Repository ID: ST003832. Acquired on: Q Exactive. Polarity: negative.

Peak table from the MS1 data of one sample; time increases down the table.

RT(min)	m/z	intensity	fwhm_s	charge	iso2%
6.01	293.052	1.6e5	29	-	-
6.01	461.025	1.6e5	6	-	-
6.01	237.026	1.4e5	9	-	-
6.01	417.048	1.3e5	13	-	-
6.01	288.042	1.2e5	6	-	-
6.01	435.959	1.2e5	18	-	-
6.01	245.031	1.2e5	10	-	-
6.01	273.026	1.1e5	10	-	-
6.01	112.985	1.1e5	4	-	-
6.01	539.053	9.8e4	12	-	-
6.01	214.120	9.8e4	9	-	-
6.01	300.018	9.6e4	9	-	-
6.01	134.048	8.8e4	12	-	-
6.01	112.999	8.0e4	6	-	-
6.01	131.035	7.9e4	18	-	-
6.01	571.027	7.7e4	3	-	-
6.01	453.051	7.4e4	15	-	-
6.01	537.055	7.3e4	6	-	-
6.01	575.076	7.2e4	15	-	-
6.01	556.082	7.0e4	25	-	-
6.01	307.012	6.5e4	4	-	-
6.01	352.025	6.2e4	4	-	-
6.01	372.039	5.8e4	14	-	-
6.01	394.068	5.8e4	15	-	-
6.01	367.070	5.5e4	4	-	-
6.01	355.012	5.4e4	20	-	-
6.01	274.057	4.4e4	6	-	-
6.03	427.055	4.1e5	27	1	-
6.03	154.058	3.8e5	30	-	-
6.03	599.021	3.5e5	3	1	6
6.03	250.057	2.3e5	9	-	-
6.03	425.004	1.5e5	7	1	-
6.03	346.043	1.4e5	22	-	-
6.03	322.051	1.3e5	19	-	-
6.03	303.036	1.2e5	30	-	-
6.03	226.013	1.2e5	16	-	-
6.03	617.034	1.2e5	6	-	-
6.03	384.098	1.2e5	28	-	-
6.03	86.025	1.0e5	125	-	-
6.03	325.019	8.8e4	22	-	-
6.03	127.999	8.1e4	6	-	-
6.03	601.072	7.9e4	11	-	-
6.03	216.020	7.5e4	18	-	-
6.03	435.059	6.5e4	4	-	-
6.03	234.042	6.5e4	9	-	-
6.03	359.024	6.4e4	36	-	-
6.03	564.054	5.9e4	9	-	-
6.03	384.983	5.7e4	4	-	-
6.03	407.076	5.3e4	4	-	-
6.03	241.218	4.9e4	6	-	-
6.03	486.038	4.7e4	4	-	-
6.03	337.059	4.6e4	4	-	-
6.03	333.011	4.2e4	4	-	-
6.06	166.044	1.4e5	36	-	-
6.06	259.010	9.0e4	4	-	-
6.06	400.074	8.8e4	48	-	-
6.06	218.104	7.4e4	42	-	-
6.06	320.063	7.3e4	21	-	-
6.06	211.035	6.6e4	10	-	-
6.06	247.046	5.6e4	4	-	-
6.06	242.177	5.4e4	6	-	-
6.06	231.052	4.4e4	4	-	-
6.08	387.019	1.3e5	48	-	-
6.08	129.026	1.2e5	21	-	-
6.08	233.042	1.1e5	12	-	-
6.08	402.109	6.2e4	70	-	-
6.08	123.057	5.9e4	7	-	-
6.08	143.035	4.9e4	6	-	-
6.08	351.058	4.4e4	4	-	-
6.08	518.084	4.3e4	4	-	-
6.11	191.092	1.6e5	9	-	-
6.11	215.020	7.2e4	6	-	-
6.11	201.088	7.1e4	9	-	-
6.11	251.041	5.7e4	6	-	-
6.11	641.103	5.3e4	12	-	-
6.11	318.019	5.2e4	6	-	-
6.11	352.025	5.0e4	3	-	-
6.13	148.044	2.7e5	33	-	-
6.13	343.029	1.4e5	27	-	-
6.13	313.005	1.0e5	37	-	-
6.13	437.039	8.3e4	30	-	-
6.13	335.063	5.7e4	4	-	-
6.13	194.991	5.6e4	7	-	-
6.13	110.978	4.5e4	15	-	-
6.16	87.045	6.3e4	12	-	-
6.16	189.041	6.2e4	21	-	-
6.16	259.010	6.2e4	6	-	-
6.16	294.983	5.4e4	4	-	-
6.16	98.983	4.8e4	21	-	-
6.16	281.052	4.2e4	6	-	-
6.18	125.900	9.0e4	43	-	-
6.18	233.043	7.7e4	3	-	-
6.18	284.032	5.9e4	3	-	-
6.18	317.051	4.5e4	13	-	-
6.18	261.007	4.2e4	6	-	-
6.21	129.016	2.4e5	7	-	-
6.21	411.048	1.2e5	12	-	-
6.21	173.002	1.1e5	7	-	-
6.21	336.034	8.5e4	3	-	-
6.21	160.026	7.8e4	12	-	-
6.21	277.145	4.5e4	9	-	-
6.23	405.030	1.7e5	64	-	-
6.23	233.043	7.0e4	7	-	-
6.23	315.034	6.3e4	9	-	-
6.23	409.066	5.7e4	8	-	-
6.23	141.031	4.8e4	10	-	-
6.23	185.082	4.7e4	7	-	-
6.23	162.970	4.7e4	10	-	-
6.23	284.268	4.3e4	4	-	-
6.26	171.103	7.9e4	16	-	-
6.26	143.072	7.2e4	13	-	-
6.26	564.961	5.2e4	4	-	-
6.28	191.088	1.3e5	9	-	-
6.28	436.056	4.3e4	6	-	-
6.30	423.040	1.3e5	61	-	-
6.31	116.935	6.9e4	15	-	-
6.31	441.051	6.5e4	13	-	-
6.31	439.055	5.7e4	50	-	-
6.31	232.938	5.0e4	7	-	-
6.31	494.970	4.8e4	21	-	-
6.31	509.079	4.6e4	38	-	-
6.31	239.141	4.4e4	10	-	-
6.33	255.013	8.0e4	32	-	-
6.33	99.006	5.1e4	12	-	-
6.36	72.993	4.4e5	6	-	-
6.36	261.043	2.5e5	9	-	-
6.36	129.015	1.8e5	12	-	-
6.36	191.091	1.6e5	11	-	-
6.36	129.058	1.5e5	25	-	-
6.36	129.030	1.1e5	17	-	-
6.36	163.018	7.8e4	18	-	-
6.36	129.092	6.7e4	59	-	-
6.36	180.990	6.5e4	41	-	-
6.36	361.040	6.3e4	57	-	-
6.36	209.067	6.0e4	16	-	-
6.36	101.013	5.5e4	6	-	-
6.36	346.032	5.5e4	12	-	-
6.36	211.035	5.4e4	14	-	-
6.36	163.080	5.1e4	30	-	-
6.36	260.047	4.9e4	13	-	-
6.38	380.053	2.1e5	57	-	-
6.38	397.009	7.3e4	29	-	-
6.38	305.033	6.0e4	35	-	-
6.38	408.060	5.8e5	66	1	-
6.38	599.021	2.3e5	3	-	-
6.38	406.044	1.8e5	58	-	-
6.38	375.039	1.1e5	6	-	-
6.38	304.068	8.2e4	9	-	-
6.38	174.041	7.2e4	10	-	-
6.38	397.044	7.1e4	6	-	-
6.38	347.044	7.0e4	5	-	-
6.38	274.057	5.6e4	5	-	-
6.38	169.099	5.5e4	39	-	-
6.38	255.000	4.3e4	8	-	-
6.38	332.063	4.2e4	8	-	-
6.41	125.900	5.4e4	32	-	-
6.41	149.945	4.5e4	6	-	-
6.41	297.024	4.4e4	6	-	-
6.43	178.051	6.9e4	30	-	-
6.43	617.033	5.0e4	8	-	-
6.46	131.091	6.7e4	32	-	-
6.46	157.051	4.8e4	17	-	-
6.46	424.055	4.5e4	23	-	-
6.46	243.013	4.3e4	23	-	-
6.48	372.972	1.2e5	37	1	-
6.48	101.061	7.2e4	91	-	-
6.51	191.029	1.5e5	18	-	-
6.51	150.042	6.3e4	20	-	-
6.51	87.045	5.8e4	45	-	-
6.51	172.958	4.7e4	9	-	-
6.51	189.041	4.6e4	8	-	-
6.51	102.028	4.5e4	9	-	-
6.53	379.059	1.4e5	68	-	-
6.53	391.054	7.3e4	8	-	-
6.53	409.066	5.9e4	27	-	-
6.53	142.051	5.1e4	41	-	-
6.53	112.999	5.0e4	33	-	-
6.53	154.088	4.5e4	11	-	-
6.56	361.058	1.0e5	8	-	-
6.56	191.089	8.5e4	17	-	-
6.56	411.048	6.3e4	11	-	-
6.56	379.017	4.2e4	5	-	-
6.58	191.011	1.5e5	20	-	-
6.58	129.015	1.5e5	12	-	-
6.58	100.986	4.9e4	24	-	-
6.61	72.993	3.5e5	12	-	-
6.61	426.071	1.7e5	52	-	-
6.61	191.029	1.3e5	12	-	-
6.61	291.054	5.8e4	44	-	-
6.63	367.053	2.5e5	41	-	-
6.63	599.021	1.3e5	3	-	-
6.63	375.039	9.5e4	5	-	-
6.63	346.042	7.7e4	5	-	-
6.63	304.068	7.1e4	3	-	-
6.63	96.009	6.1e4	35	-	-
6.63	411.047	5.1e4	9	-	-
6.63	274.057	4.5e4	3	-	-
6.63	208.047	4.4e4	15	-	-
6.63	244.047	4.4e4	5	-	-
6.66	129.015	1.2e5	12	-	-
